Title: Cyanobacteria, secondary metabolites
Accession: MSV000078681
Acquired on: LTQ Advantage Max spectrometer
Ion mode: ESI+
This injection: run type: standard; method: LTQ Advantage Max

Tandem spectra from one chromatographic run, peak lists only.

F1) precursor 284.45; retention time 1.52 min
> 137.133 | 5
> 205.097 | 2
> 222.995 | 3
> 240.888 | 6
> 242.759 | 3
> 252.754 | 4
> 254.042 | 2
> 257.026 | 2
> 261.884 | 5
> 266.164 | 100
> 267.117 | 9
> 270.241 | 2
> 271.152 | 2
> 273.275 | 2
> 273.926 | 3

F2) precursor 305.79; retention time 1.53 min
> 144.059 | 7
> 158.199 | 6
> 174.039 | 5
> 213.199 | 5
> 214.864 | 9
> 249.938 | 7
> 258.915 | 6
> 262.330 | 11
> 269.982 | 16
> 273.148 | 100
> 274.199 | 17
> 276.714 | 7
> 282.119 | 10
> 282.949 | 16
> 283.903 | 5
> 285.352 | 8
> 287.061 | 43
> 288.249 | 25
> 289.795 | 9
> 290.924 | 12
> 291.730 | 7
> 296.098 | 20
> 296.926 | 9
> 299.203 | 8
> 300.160 | 8
> 301.107 | 9

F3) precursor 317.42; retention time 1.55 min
> 185.202 | 9
> 214.139 | 49
> 215.178 | 7
> 220.871 | 18
> 228.152 | 11
> 228.810 | 22
> 229.849 | 11
> 240.757 | 7
> 241.830 | 8
> 257.057 | 10
> 258.091 | 100
> 259.096 | 18
> 270.706 | 15
> 271.915 | 5
> 273.295 | 4
> 281.026 | 13
> 287.807 | 6
> 289.801 | 9
> 291.941 | 5
> 292.964 | 13
> 298.217 | 6
> 299.053 | 16
> 300.075 | 4
> 302.022 | 25
> 303.111 | 6
> 304.670 | 4
> 306.125 | 8
> 306.809 | 3

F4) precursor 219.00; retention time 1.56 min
> 97.100 | 5
> 102.023 | 3
> 124.933 | 38
> 127.044 | 3
> 129.017 | 49
> 140.912 | 6
> 155.054 | 68
> 158.958 | 99
> 172.189 | 34
> 172.863 | 100
> 174.166 | 3
> 182.923 | 20
> 187.130 | 3
> 188.845 | 30
> 190.992 | 45
> 196.773 | 6
> 201.009 | 63
> 216.812 | 7

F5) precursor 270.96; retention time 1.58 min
> 154.044 | 5
> 179.059 | 4
> 186.222 | 5
> 194.916 | 5
> 210.160 | 6
> 211.152 | 43
> 216.909 | 6
> 224.786 | 11
> 228.808 | 35
> 232.776 | 5
> 239.190 | 100
> 242.203 | 9
> 242.828 | 43
> 250.761 | 14
> 251.891 | 7
> 253.098 | 56
> 254.267 | 5
> 256.726 | 18
> 258.100 | 14
> 259.270 | 14
> 263.723 | 5
> 264.835 | 9
> 268.762 | 10
> 270.959 | 19

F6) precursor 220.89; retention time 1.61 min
> 100.929 | 6
> 127.086 | 20
> 130.835 | 15
> 139.054 | 5
> 147.987 | 13
> 148.835 | 32
> 157.022 | 21
> 160.843 | 45
> 162.813 | 32
> 165.001 | 9
> 176.785 | 6
> 178.078 | 13
> 178.828 | 50
> 191.094 | 11
> 192.990 | 100
> 194.864 | 5
> 202.166 | 31
> 202.957 | 84
> 204.161 | 12
> 206.897 | 7
> 209.882 | 9
> 212.039 | 19

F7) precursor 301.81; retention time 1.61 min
> 158.025 | 16
> 180.939 | 9
> 198.800 | 9
> 200.118 | 6
> 213.070 | 10
> 239.960 | 12
> 240.912 | 15
> 246.821 | 7
> 247.808 | 7
> 256.056 | 14
> 257.954 | 14
> 258.981 | 9
> 261.210 | 8
> 267.978 | 9
> 269.278 | 24
> 270.145 | 10
> 272.092 | 15
> 274.215 | 7
> 281.763 | 10
> 283.118 | 100
> 284.021 | 40
> 286.054 | 11
> 286.915 | 8
> 288.770 | 8
> 289.683 | 13
> 291.945 | 11
> 292.809 | 8
> 295.825 | 24

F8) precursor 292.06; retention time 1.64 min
> 178.086 | 3
> 196.877 | 2
> 213.937 | 2
> 215.859 | 3
> 216.819 | 2
> 246.115 | 6
> 256.260 | 3
> 257.034 | 4
> 266.159 | 3
> 268.097 | 9
> 268.736 | 100
> 274.172 | 10
> 277.213 | 5
> 279.326 | 4
> 280.958 | 7
> 281.795 | 4
> 286.077 | 14
> 286.781 | 8
> 288.927 | 2
> 290.172 | 2

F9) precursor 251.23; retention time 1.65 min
> 129.033 | 2
> 136.115 | 2
> 143.020 | 2
> 146.885 | 2
> 156.888 | 3
> 160.813 | 4
> 188.995 | 4
> 190.898 | 59
> 204.965 | 21
> 214.913 | 2
> 219.241 | 2
> 220.808 | 5
> 222.923 | 85
> 224.011 | 5
> 227.814 | 7
> 233.066 | 100
> 234.056 | 2

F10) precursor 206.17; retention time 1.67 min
> 84.941 | 4
> 105.118 | 5
> 113.861 | 6
> 132.977 | 5
> 134.151 | 8
> 136.051 | 16
> 145.985 | 12
> 146.934 | 10
> 150.075 | 9
> 152.046 | 4
> 154.053 | 4
> 159.979 | 9
> 161.920 | 6
> 168.874 | 9
> 169.968 | 6
> 172.011 | 7
> 178.053 | 63
> 178.846 | 34
> 180.175 | 5
> 184.881 | 5
> 188.080 | 100
> 189.955 | 6
> 195.109 | 24
> 201.920 | 7

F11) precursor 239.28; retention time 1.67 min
> 137.082 | 9
> 142.981 | 28
> 155.003 | 6
> 160.829 | 55
> 166.804 | 3
> 172.917 | 18
> 175.069 | 3
> 178.919 | 24
> 184.184 | 4
> 184.817 | 8
> 193.152 | 3
> 195.108 | 5
> 196.136 | 3
> 196.790 | 34
> 200.076 | 3
> 202.826 | 19
> 207.083 | 2
> 211.000 | 3
> 214.845 | 3
> 220.880 | 100
> 222.052 | 3
> 224.115 | 4
> 224.761 | 18
> 225.768 | 3
> 230.135 | 5
> 231.948 | 2
> 232.970 | 11

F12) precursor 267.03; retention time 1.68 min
> 206.837 | 4
> 220.978 | 6
> 238.093 | 9
> 238.758 | 25
> 243.073 | 25
> 243.743 | 100
> 249.176 | 5
> 252.715 | 2
> 261.192 | 2

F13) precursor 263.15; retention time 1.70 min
> 116.073 | 10
> 128.929 | 6
> 143.005 | 3
> 155.071 | 8
> 158.853 | 5
> 160.964 | 4
> 170.977 | 5
> 173.001 | 33
> 176.878 | 7
> 184.894 | 4
> 186.890 | 100
> 188.963 | 12
> 198.846 | 5
> 202.885 | 62
> 203.972 | 22
> 212.774 | 6
> 216.096 | 3
> 216.821 | 23
> 217.834 | 3
> 220.203 | 10
> 220.875 | 19
> 226.888 | 3
> 231.035 | 15
> 234.808 | 50
> 239.729 | 21
> 244.992 | 90
> 251.726 | 3
> 256.270 | 4

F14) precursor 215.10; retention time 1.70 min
> 69.898 | 4
> 86.946 | 2
> 115.973 | 100
> 136.929 | 5
> 139.061 | 2
> 151.123 | 2
> 154.805 | 48
> 158.802 | 8
> 170.193 | 6
> 171.986 | 4
> 173.903 | 3
> 176.940 | 2
> 180.141 | 3
> 184.959 | 6
> 188.781 | 3
> 192.149 | 4
> 196.949 | 22
> 197.778 | 3
> 199.089 | 3
> 200.073 | 4
> 200.832 | 29
> 202.195 | 5
> 203.022 | 6
> 208.996 | 19
> 212.932 | 3

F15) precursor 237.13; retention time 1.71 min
> 132.998 | 4
> 137.013 | 4
> 156.073 | 2
> 176.822 | 3
> 190.991 | 7
> 192.013 | 2
> 192.865 | 5
> 193.967 | 3
> 199.878 | 2
> 207.001 | 2
> 208.756 | 7
> 219.041 | 100
> 219.817 | 4
> 221.228 | 3
> 222.868 | 68
> 227.996 | 16

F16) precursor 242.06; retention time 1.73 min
> 155.984 | 3
> 160.982 | 10
> 161.916 | 9
> 163.079 | 4
> 175.910 | 5
> 178.062 | 4
> 180.916 | 11
> 182.106 | 16
> 182.861 | 4
> 195.138 | 4
> 196.148 | 16
> 198.859 | 3
> 203.957 | 3
> 206.016 | 20
> 210.071 | 16
> 212.851 | 4
> 213.858 | 8
> 218.925 | 53
> 222.041 | 7
> 223.973 | 100
> 225.087 | 9
> 227.914 | 16
> 230.001 | 6
> 231.941 | 9
> 232.984 | 3
> 235.131 | 5
> 236.147 | 26
> 236.778 | 17

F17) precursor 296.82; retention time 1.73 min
> 136.065 | 8
> 137.015 | 16
> 170.880 | 10
> 177.872 | 9
> 179.863 | 11
> 180.849 | 10
> 184.888 | 25
> 188.779 | 20
> 198.897 | 94
> 206.793 | 22
> 215.866 | 32
> 219.070 | 44
> 238.869 | 100
> 242.195 | 8
> 251.078 | 36
> 252.995 | 20
> 261.216 | 14
> 264.756 | 16
> 266.919 | 13
> 267.977 | 10
> 268.712 | 61
> 278.301 | 73
> 279.185 | 42
> 282.979 | 25
> 285.204 | 15
> 288.127 | 14
> 291.266 | 22
> 293.150 | 21

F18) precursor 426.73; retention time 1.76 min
> 260.892 | 25
> 265.005 | 4
> 273.125 | 6
> 277.321 | 4
> 290.788 | 8
> 302.883 | 5
> 320.660 | 100
> 332.900 | 19
> 350.684 | 38
> 366.208 | 6
> 380.106 | 6
> 381.002 | 25
> 383.191 | 5
> 394.095 | 8
> 395.233 | 3
> 398.412 | 32
> 402.948 | 4
> 403.998 | 6
> 405.332 | 12
> 407.359 | 7
> 408.366 | 15
> 409.139 | 7
> 416.383 | 10
> 421.513 | 8

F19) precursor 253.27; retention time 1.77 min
> 137.037 | 100
> 155.043 | 3
> 159.021 | 3
> 162.849 | 3
> 164.866 | 3
> 172.901 | 2
> 175.117 | 6
> 186.838 | 3
> 193.149 | 5
> 202.873 | 3
> 205.051 | 2
> 207.136 | 9
> 210.853 | 2
> 216.784 | 7
> 220.761 | 4
> 223.158 | 3
> 224.849 | 37
> 234.976 | 60
> 235.909 | 5
> 239.047 | 3

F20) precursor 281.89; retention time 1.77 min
> 121.057 | 14
> 135.968 | 4
> 137.136 | 4
> 150.101 | 5
> 162.010 | 5
> 189.055 | 6
> 192.093 | 7
> 201.135 | 4
> 206.930 | 9
> 221.210 | 4
> 221.955 | 9
> 223.147 | 8
> 228.172 | 4
> 234.046 | 5
> 237.960 | 4
> 246.143 | 8
> 258.784 | 100
> 259.882 | 5
> 260.854 | 4
> 261.807 | 8
> 263.196 | 19
> 264.047 | 25
> 265.331 | 7
> 272.751 | 18

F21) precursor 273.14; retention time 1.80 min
> 179.059 | 12
> 183.036 | 9
> 186.892 | 17
> 191.979 | 22
> 194.979 | 25
> 196.016 | 12
> 213.994 | 12
> 227.007 | 19
> 228.095 | 13
> 237.142 | 12
> 241.033 | 23
> 248.283 | 20
> 254.274 | 11
> 255.157 | 44
> 256.285 | 16
> 257.195 | 14
> 258.284 | 52
> 258.922 | 100
> 260.217 | 12
> 264.167 | 44
> 266.761 | 22

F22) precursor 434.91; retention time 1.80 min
> 199.059 | 29
> 273.266 | 39
> 278.876 | 100
> 302.300 | 26
> 338.246 | 29
> 338.944 | 47
> 341.331 | 26
> 357.077 | 82
> 370.688 | 63
> 372.832 | 37
> 373.998 | 48
> 374.790 | 27
> 388.897 | 62
> 395.341 | 51
> 398.254 | 24
> 398.861 | 95
> 406.070 | 52
> 408.072 | 44
> 410.468 | 43
> 415.839 | 73
> 416.835 | 74
> 421.482 | 30
> 422.456 | 50
> 425.338 | 84
> 426.182 | 47
> 427.009 | 37
> 428.733 | 43
> 432.092 | 36

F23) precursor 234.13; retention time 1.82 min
> 105.043 | 47
> 113.936 | 5
> 127.908 | 4
> 136.158 | 6
> 156.051 | 7
> 157.978 | 7
> 160.114 | 24
> 170.215 | 5
> 173.175 | 10
> 173.981 | 11
> 174.911 | 7
> 176.996 | 6
> 178.174 | 11
> 188.055 | 64
> 193.813 | 5
> 198.101 | 14
> 202.055 | 23
> 205.103 | 11
> 205.889 | 10
> 207.813 | 7
> 211.816 | 4
> 214.917 | 11
> 216.125 | 100
> 219.175 | 29
> 219.948 | 8
> 221.273 | 23
> 223.933 | 6

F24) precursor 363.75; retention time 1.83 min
> 219.962 | 31
> 231.119 | 58
> 232.202 | 26
> 243.087 | 24
> 282.176 | 30
> 291.738 | 35
> 303.325 | 56
> 304.029 | 41
> 312.032 | 39
> 314.971 | 28
> 315.712 | 26
> 317.188 | 25
> 323.666 | 31
> 331.204 | 78
> 333.367 | 23
> 334.668 | 51
> 340.695 | 42
> 344.677 | 20
> 346.290 | 100
> 347.406 | 25
> 348.975 | 45
> 349.768 | 24
> 355.800 | 42

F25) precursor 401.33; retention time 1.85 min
> 244.988 | 26
> 256.811 | 4
> 262.873 | 5
> 274.704 | 6
> 286.834 | 9
> 304.213 | 11
> 304.917 | 29
> 308.783 | 5
> 324.122 | 4
> 334.693 | 12
> 337.118 | 5
> 340.731 | 11
> 347.051 | 6
> 355.143 | 21
> 356.882 | 7
> 364.987 | 100
> 369.285 | 9
> 371.162 | 6
> 371.915 | 9
> 372.885 | 23
> 377.139 | 5
> 377.745 | 54
> 381.793 | 5
> 383.323 | 11
> 390.313 | 7
> 395.011 | 6
> 397.692 | 7

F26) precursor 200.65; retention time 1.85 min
> 104.906 | 12
> 108.025 | 18
> 120.139 | 9
> 126.110 | 14
> 130.058 | 12
> 136.102 | 9
> 137.938 | 22
> 142.189 | 11
> 144.078 | 26
> 154.021 | 27
> 155.139 | 21
> 159.099 | 12
> 168.064 | 18
> 169.020 | 13
> 170.081 | 29
> 171.168 | 37
> 172.080 | 51
> 173.085 | 10
> 175.042 | 11
> 176.837 | 15
> 178.059 | 10
> 182.136 | 100
> 183.184 | 20
> 184.193 | 9
> 186.011 | 15
> 190.883 | 59
> 191.983 | 38
> 194.841 | 33

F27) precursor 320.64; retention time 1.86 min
> 214.954 | 33
> 225.996 | 15
> 240.762 | 13
> 245.990 | 42
> 247.025 | 21
> 250.150 | 10
> 260.152 | 14
> 260.972 | 50
> 267.864 | 10
> 274.117 | 37
> 274.789 | 21
> 277.179 | 24
> 278.320 | 36
> 281.688 | 12
> 284.116 | 36
> 285.188 | 10
> 288.170 | 22
> 293.854 | 12
> 296.708 | 37
> 297.717 | 15
> 300.920 | 11
> 302.023 | 100
> 303.182 | 57
> 305.891 | 21
> 306.948 | 11
> 309.221 | 21
> 317.319 | 14
> 318.122 | 13

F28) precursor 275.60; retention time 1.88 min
> 158.064 | 48
> 159.039 | 40
> 185.192 | 11
> 188.864 | 15
> 211.025 | 14
> 214.007 | 12
> 214.949 | 29
> 215.887 | 18
> 217.190 | 16
> 220.114 | 32
> 230.142 | 33
> 230.979 | 19
> 232.997 | 18
> 233.787 | 14
> 240.273 | 20
> 243.054 | 34
> 244.040 | 16
> 245.191 | 15
> 246.224 | 14
> 246.842 | 95
> 247.894 | 100
> 251.058 | 13
> 257.163 | 52
> 258.193 | 56
> 259.092 | 17
> 260.802 | 30
> 263.036 | 12
> 270.959 | 20

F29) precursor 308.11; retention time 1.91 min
> 221.169 | 3
> 230.224 | 2
> 236.111 | 2
> 244.251 | 3
> 248.266 | 12
> 261.995 | 32
> 263.004 | 5
> 270.023 | 2
> 272.114 | 19
> 276.172 | 4
> 278.117 | 3
> 279.769 | 5
> 283.321 | 3
> 284.710 | 7
> 290.251 | 100
> 293.722 | 65
> 295.105 | 2
> 295.855 | 2
> 301.886 | 4
> 302.784 | 6
> 303.873 | 6
> 304.777 | 4

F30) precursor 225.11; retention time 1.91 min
> 121.048 | 2
> 137.004 | 100
> 147.020 | 5
> 169.103 | 3
> 174.837 | 2
> 179.134 | 10
> 183.212 | 4
> 188.923 | 3
> 193.097 | 28
> 200.798 | 4
> 202.082 | 3
> 206.037 | 7
> 207.109 | 35
> 212.795 | 9
> 213.822 | 3
> 214.752 | 5
> 216.862 | 4
> 218.044 | 4
> 221.137 | 2

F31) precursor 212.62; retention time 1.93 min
> 80.902 | 6
> 121.000 | 6
> 122.042 | 5
> 123.868 | 11
> 126.998 | 7
> 132.899 | 6
> 138.096 | 13
> 141.046 | 6
> 142.025 | 25
> 150.978 | 5
> 151.889 | 9
> 155.911 | 11
> 157.035 | 11
> 163.153 | 19
> 166.215 | 8
> 167.180 | 8
> 168.162 | 5
> 172.863 | 6
> 175.087 | 9
> 178.065 | 5
> 180.154 | 17
> 180.955 | 7
> 185.206 | 6
> 191.064 | 8
> 194.133 | 100
> 195.117 | 21
> 198.776 | 19
> 199.923 | 9

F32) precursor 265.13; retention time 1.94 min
> 137.090 | 8
> 144.811 | 3
> 149.026 | 4
> 165.892 | 3
> 170.925 | 4
> 174.825 | 6
> 176.831 | 3
> 180.098 | 3
> 183.120 | 2
> 183.920 | 5
> 187.015 | 3
> 188.039 | 3
> 188.918 | 18
> 192.804 | 14
> 204.967 | 89
> 205.873 | 4
> 218.979 | 11
> 220.775 | 5
> 222.162 | 28
> 222.906 | 23
> 229.120 | 4
> 233.059 | 6
> 241.120 | 6
> 241.830 | 36
> 247.082 | 100
> 248.047 | 4
> 258.757 | 5
> 261.866 | 3

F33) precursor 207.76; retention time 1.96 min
> 105.129 | 6
> 111.104 | 4
> 121.071 | 16
> 127.862 | 3
> 130.113 | 2
> 131.010 | 4
> 134.093 | 18
> 137.054 | 100
> 137.992 | 9
> 145.172 | 4
> 147.064 | 8
> 148.081 | 80
> 149.194 | 3
> 150.173 | 9
> 152.127 | 5
> 161.050 | 10
> 162.085 | 13
> 163.180 | 3
> 164.204 | 3
> 166.887 | 7
> 171.873 | 3
> 176.104 | 35
> 180.101 | 4
> 189.170 | 19
> 190.049 | 58
> 193.218 | 10
> 193.959 | 5
> 202.846 | 44

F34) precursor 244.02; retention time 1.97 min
> 98.989 | 11
> 115.925 | 36
> 125.046 | 11
> 127.115 | 8
> 130.037 | 15
> 170.127 | 11
> 174.114 | 8
> 180.217 | 15
> 183.929 | 33
> 189.987 | 10
> 198.111 | 39
> 200.132 | 13
> 200.787 | 8
> 201.943 | 27
> 208.153 | 27
> 212.243 | 20
> 214.909 | 9
> 216.257 | 22
> 218.048 | 8
> 224.148 | 16
> 226.120 | 100
> 227.962 | 9
> 228.988 | 25
> 229.825 | 28
> 230.770 | 28
> 232.075 | 21
> 235.167 | 35
> 238.746 | 12

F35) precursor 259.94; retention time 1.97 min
> 143.967 | 10
> 147.088 | 6
> 157.027 | 5
> 171.082 | 35
> 181.045 | 11
> 184.963 | 48
> 198.136 | 5
> 200.174 | 13
> 202.234 | 6
> 203.763 | 7
> 208.043 | 6
> 209.970 | 8
> 211.239 | 6
> 214.110 | 54
> 215.127 | 8
> 217.178 | 5
> 217.808 | 6
> 220.810 | 7
> 228.195 | 24
> 231.287 | 17
> 238.289 | 7
> 242.067 | 100
> 243.031 | 43
> 243.727 | 4
> 245.807 | 23
> 253.109 | 5
> 254.126 | 6

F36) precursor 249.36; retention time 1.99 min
> 135.941 | 11
> 158.979 | 3
> 160.144 | 5
> 160.964 | 4
> 170.909 | 3
> 175.132 | 2
> 189.031 | 100
> 190.018 | 5
> 195.086 | 2
> 203.190 | 5
> 204.156 | 6
> 205.896 | 5
> 207.903 | 3
> 218.082 | 3
> 218.988 | 12
> 220.785 | 5
> 221.969 | 3
> 225.181 | 3
> 225.910 | 6
> 226.841 | 4
> 231.135 | 18
> 232.069 | 15
> 232.914 | 3
> 234.173 | 3
> 235.861 | 3
> 239.765 | 10
> 243.304 | 5
> 244.942 | 3

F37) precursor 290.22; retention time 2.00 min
> 154.030 | 4
> 166.073 | 12
> 184.123 | 18
> 187.970 | 3
> 197.982 | 7
> 200.178 | 3
> 200.967 | 20
> 202.006 | 13
> 214.983 | 9
> 216.196 | 7
> 218.144 | 6
> 220.064 | 52
> 221.046 | 5
> 228.010 | 6
> 230.121 | 4
> 230.911 | 5
> 235.946 | 3
> 244.096 | 7
> 254.119 | 15
> 255.118 | 4
> 258.170 | 6
> 266.835 | 6
> 267.756 | 4
> 272.126 | 100
> 273.118 | 5
> 275.223 | 8
> 285.163 | 3
> 287.279 | 3

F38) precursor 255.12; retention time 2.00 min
> 135.114 | 3
> 136.967 | 4
> 182.829 | 2
> 185.237 | 3
> 195.151 | 3
> 209.139 | 5
> 211.192 | 3
> 213.062 | 3
> 216.989 | 2
> 220.086 | 2
> 223.139 | 5
> 230.742 | 31
> 231.827 | 100
> 232.775 | 6
> 237.186 | 33
> 238.218 | 3
> 244.882 | 6
> 245.745 | 2
> 246.919 | 3
> 249.236 | 5
> 252.304 | 2

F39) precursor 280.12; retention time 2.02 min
> 88.049 | 4
> 149.978 | 3
> 164.037 | 13
> 205.929 | 5
> 230.196 | 4
> 234.138 | 5
> 244.255 | 5
> 248.105 | 23
> 251.870 | 4
> 262.219 | 100
> 268.145 | 2
> 269.228 | 2
> 270.985 | 3
> 274.260 | 4

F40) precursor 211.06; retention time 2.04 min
> 80.988 | 10
> 92.944 | 10
> 120.945 | 21
> 121.984 | 19
> 123.164 | 18
> 124.930 | 7
> 132.846 | 16
> 137.172 | 11
> 141.039 | 37
> 148.140 | 23
> 155.144 | 23
> 165.035 | 42
> 166.934 | 10
> 179.218 | 27
> 182.171 | 10
> 183.201 | 27
> 191.057 | 12
> 193.094 | 100
> 193.957 | 34
> 196.943 | 35
> 198.796 | 19
> 201.094 | 75
> 202.093 | 26
> 203.160 | 19
> 204.855 | 12
> 206.161 | 13
> 207.039 | 14
> 207.929 | 42

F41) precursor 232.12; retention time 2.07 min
> 86.094 | 3
> 87.037 | 2
> 100.071 | 10
> 129.957 | 5
> 136.046 | 2
> 144.100 | 4
> 144.989 | 3
> 157.950 | 7
> 161.911 | 3
> 172.068 | 10
> 174.004 | 3
> 176.025 | 82
> 186.111 | 9
> 196.094 | 3
> 200.089 | 3
> 203.788 | 9
> 214.111 | 100

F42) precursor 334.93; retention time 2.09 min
> 187.096 | 15
> 192.050 | 9
> 203.053 | 9
> 233.107 | 12
> 241.053 | 12
> 244.969 | 14
> 252.226 | 11
> 257.159 | 9
> 258.173 | 11
> 273.944 | 14
> 274.924 | 53
> 276.226 | 14
> 277.113 | 42
> 289.121 | 12
> 291.105 | 14
> 296.086 | 17
> 298.072 | 10
> 299.044 | 34
> 303.233 | 28
> 305.092 | 13
> 309.967 | 14
> 313.051 | 14
> 314.095 | 24
> 316.330 | 59
> 317.267 | 100
> 322.900 | 15
> 326.384 | 9
> 327.692 | 21

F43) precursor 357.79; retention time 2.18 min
> 242.955 | 7
> 244.089 | 9
> 255.210 | 8
> 278.723 | 8
> 283.780 | 17
> 286.328 | 12
> 296.902 | 10
> 300.122 | 7
> 301.164 | 11
> 301.907 | 6
> 311.376 | 10
> 312.218 | 13
> 314.015 | 10
> 319.842 | 14
> 321.653 | 18
> 322.281 | 19
> 326.048 | 8
> 328.368 | 6
> 329.141 | 20
> 334.845 | 20
> 337.655 | 10
> 339.326 | 100
> 340.279 | 47
> 341.721 | 11
> 345.224 | 11
> 347.394 | 8
> 348.406 | 23
> 355.952 | 12

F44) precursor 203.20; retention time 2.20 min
> 86.063 | 11
> 132.073 | 100
> 157.054 | 38
> 160.105 | 5
> 161.838 | 3
> 172.904 | 3
> 174.212 | 2
> 174.983 | 15
> 179.794 | 36
> 185.079 | 35
> 189.215 | 5
> 190.910 | 6
> 191.962 | 4
> 193.931 | 3
> 200.044 | 3

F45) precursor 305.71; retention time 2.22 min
> 136.122 | 11
> 142.913 | 19
> 186.167 | 22
> 188.924 | 19
> 190.180 | 12
> 216.041 | 17
> 231.120 | 22
> 233.959 | 15
> 245.211 | 32
> 245.909 | 25
> 254.188 | 14
> 259.086 | 17
> 260.195 | 27
> 261.234 | 11
> 262.105 | 23
> 268.981 | 30
> 273.233 | 100
> 274.210 | 28
> 281.814 | 16
> 283.773 | 19
> 287.082 | 80
> 288.068 | 54
> 292.013 | 12
> 293.959 | 39
> 295.065 | 14
> 297.335 | 12
> 300.698 | 23
> 302.310 | 26

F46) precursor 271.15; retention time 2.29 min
> 157.927 | 2
> 181.196 | 4
> 198.912 | 3
> 211.180 | 13
> 220.213 | 2
> 225.183 | 4
> 229.846 | 2
> 239.166 | 100
> 253.097 | 35
> 254.095 | 2
> 264.879 | 4
> 265.721 | 7

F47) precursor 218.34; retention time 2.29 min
> 83.903 | 10
> 88.088 | 10
> 99.987 | 6
> 112.141 | 5
> 129.111 | 11
> 130.167 | 7
> 144.070 | 13
> 146.919 | 6
> 148.070 | 10
> 154.058 | 6
> 154.995 | 7
> 158.001 | 34
> 158.897 | 9
> 160.032 | 15
> 162.093 | 18
> 172.086 | 50
> 172.923 | 8
> 174.144 | 6
> 182.168 | 6
> 185.991 | 20
> 189.997 | 15
> 190.845 | 18
> 193.169 | 6
> 194.872 | 100
> 200.029 | 99
> 200.862 | 66
> 203.191 | 11
> 214.806 | 16

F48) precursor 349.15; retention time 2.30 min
> 228.021 | 20
> 231.063 | 16
> 254.956 | 8
> 288.227 | 11
> 288.909 | 26
> 289.878 | 7
> 291.036 | 9
> 303.132 | 24
> 305.320 | 20
> 305.999 | 8
> 311.122 | 22
> 313.293 | 7
> 316.712 | 12
> 319.882 | 9
> 320.781 | 12
> 322.330 | 8
> 323.092 | 10
> 323.790 | 14
> 328.781 | 7
> 330.924 | 100
> 338.003 | 9
> 338.776 | 9
> 339.687 | 23
> 340.766 | 23
> 342.055 | 13
> 342.983 | 8
> 345.034 | 12
> 346.377 | 12

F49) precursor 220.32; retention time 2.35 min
> 126.020 | 3
> 134.910 | 2
> 143.008 | 3
> 159.103 | 2
> 164.176 | 4
> 173.872 | 3
> 175.041 | 4
> 178.034 | 16
> 179.022 | 2
> 185.025 | 4
> 192.034 | 50
> 193.006 | 9
> 196.815 | 7
> 202.041 | 100
> 203.054 | 9
> 214.164 | 4
> 214.765 | 9

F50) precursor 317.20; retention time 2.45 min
> 185.148 | 6
> 200.172 | 3
> 214.119 | 23
> 221.139 | 5
> 223.101 | 5
> 226.942 | 6
> 227.991 | 9
> 228.953 | 6
> 230.059 | 3
> 240.275 | 3
> 240.876 | 5
> 244.866 | 4
> 246.111 | 5
> 256.814 | 9
> 258.083 | 50
> 259.237 | 10
> 270.837 | 9
> 274.099 | 4
> 274.806 | 5
> 287.107 | 4
> 293.070 | 22
> 293.677 | 100
> 296.272 | 5
> 299.303 | 19
> 302.048 | 9
> 302.992 | 4
> 307.900 | 9
> 311.360 | 18

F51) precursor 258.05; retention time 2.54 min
> 122.128 | 3
> 137.926 | 2
> 159.915 | 4
> 194.114 | 3
> 195.872 | 3
> 201.037 | 4
> 207.822 | 12
> 212.176 | 9
> 214.080 | 13
> 216.243 | 3
> 216.855 | 3
> 222.167 | 7
> 226.138 | 12
> 227.216 | 3
> 234.081 | 21
> 234.906 | 100
> 235.930 | 4
> 237.021 | 4
> 240.100 | 26
> 241.116 | 7
> 242.199 | 5
> 243.297 | 8
> 243.900 | 2
> 245.141 | 3
> 247.025 | 4
> 247.804 | 2
> 248.844 | 16
> 255.001 | 5
